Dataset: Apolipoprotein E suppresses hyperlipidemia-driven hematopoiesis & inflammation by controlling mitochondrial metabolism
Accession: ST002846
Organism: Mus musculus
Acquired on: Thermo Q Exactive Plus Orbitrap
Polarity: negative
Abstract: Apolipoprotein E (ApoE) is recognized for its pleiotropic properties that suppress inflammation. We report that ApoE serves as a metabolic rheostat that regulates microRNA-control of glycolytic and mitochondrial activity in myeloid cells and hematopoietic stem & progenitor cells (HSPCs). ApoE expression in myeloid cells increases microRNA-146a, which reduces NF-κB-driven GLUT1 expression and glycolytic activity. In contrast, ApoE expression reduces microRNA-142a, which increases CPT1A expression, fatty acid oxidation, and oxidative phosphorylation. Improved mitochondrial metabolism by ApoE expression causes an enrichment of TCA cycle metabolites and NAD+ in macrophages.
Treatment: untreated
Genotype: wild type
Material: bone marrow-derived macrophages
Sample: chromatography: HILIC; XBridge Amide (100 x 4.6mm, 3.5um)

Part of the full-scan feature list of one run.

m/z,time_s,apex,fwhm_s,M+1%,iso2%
145.062,703,3.0e5,54,-,-
258.039,703,3.0e5,10,-,-
148.062,703,8.7e4,22,-,-
290.089,703,6.0e4,18,-,-
177.092,703,4.8e4,53,-,-
227.005,703,4.1e4,13,-,-
114.937,704,1.7e5,39,-,-
280.021,704,1.0e5,7,-,-
141.140,704,6.2e4,35,-,-
326.098,704,5.9e4,10,-,-
239.065,704,5.9e4,7,-,-
134.018,704,5.8e4,10,-,-
396.116,704,5.6e4,8,-,-
178.973,704,4.3e4,25,-,-
128.072,704,4.0e4,51,-,-
133.053,706,1.6e5,18,-,-
299.007,706,1.4e5,67,-,-
217.083,706,1.3e5,10,-,-
119.031,706,8.9e4,25,-,-
436.158,706,5.3e4,10,-,-
314.983,706,4.4e4,15,-,-
149.009,708,3.1e5,12,-,-
304.116,708,1.6e5,10,-,-
154.800,708,4.2e4,29,-,-
155.066,709,5.2e4,25,-,-
120.057,709,4.6e4,63,-,-
82.041,709,4.6e4,52,-,-
140.979,709,4.3e4,10,-,-
170.992,711,4.9e5,18,-,-
215.033,711,3.6e5,30,-,-
389.119,711,3.1e5,13,-,-
219.563,711,3.0e5,10,-,-
141.035,711,2.2e5,7,-,-
253.010,711,1.8e5,15,-,-
274.976,711,1.5e5,18,-,-
170.047,711,1.1e5,30,-,-
356.980,711,1.1e5,18,-,-
440.133,711,1.0e5,8,-,-
365.075,711,8.8e4,13,-,-
146.966,711,6.1e4,22,-,-
471.122,711,5.6e4,15,-,-
236.078,711,5.4e4,32,-,-
156.044,711,5.2e4,20,-,-
217.072,711,5.1e4,17,-,-
199.134,711,4.1e4,15,-,-
119.039,713,7.7e4,68,-,-
171.007,714,1.1e6,13,3,-
203.068,714,2.7e5,10,-,-
225.049,714,9.0e4,12,-,-
558.067,714,7.1e4,10,-,-
165.041,714,5.8e4,44,-,-
219.088,714,5.2e4,63,-,-
176.010,714,4.7e4,19,-,-
213.018,714,4.3e4,10,-,-
140.844,716,4.2e5,10,-,-
141.193,716,3.7e5,12,-,-
374.077,716,3.0e5,12,15,-
396.059,716,1.5e5,10,-,-
252.994,716,1.4e5,17,-,-
294.083,716,1.1e5,12,-,-
343.092,716,8.5e4,10,-,-
239.115,716,6.9e4,13,-,-
125.900,716,6.8e4,30,-,-
220.064,716,6.2e4,13,-,-
204.044,716,5.5e4,44,-,-
304.108,716,4.1e4,24,-,-
128.010,718,9.6e4,51,-,-
61.020,718,5.4e4,10,-,-
163.062,718,4.3e4,29,-,-
125.901,719,1.5e5,30,-,-
152.003,719,1.1e5,32,-,-
119.031,719,7.4e4,23,-,-
233.078,719,6.1e4,8,-,-
108.902,719,4.7e4,20,-,-
431.098,719,4.3e4,10,-,-
141.062,721,4.1e5,19,-,-
92.928,721,3.5e5,25,-,-
140.956,721,3.1e5,36,-,-
277.096,721,2.8e5,29,13,27
171.041,721,2.4e5,12,-,-
361.056,721,1.6e5,24,-,-
189.052,721,1.2e5,20,-,-
211.034,721,1.2e5,10,-,-
316.116,721,1.1e5,12,-,-
60.019,721,1.0e5,24,-,-
121.944,721,9.9e4,24,-,-
429.059,721,8.8e4,7,-,-
346.118,721,6.5e4,39,-,-
399.029,721,6.4e4,36,-,-
310.995,721,6.3e4,25,-,-
158.995,721,5.7e4,46,-,-
141.367,721,4.9e4,24,-,-
123.057,721,4.8e4,49,-,-
170.979,721,4.6e4,13,-,-
168.991,721,4.3e4,7,-,-
114.921,721,4.3e4,61,-,-
83.026,723,6.6e5,54,-,-
140.842,723,5.2e5,15,-,-
119.947,723,2.2e5,25,-,-
135.030,723,9.3e4,53,-,-
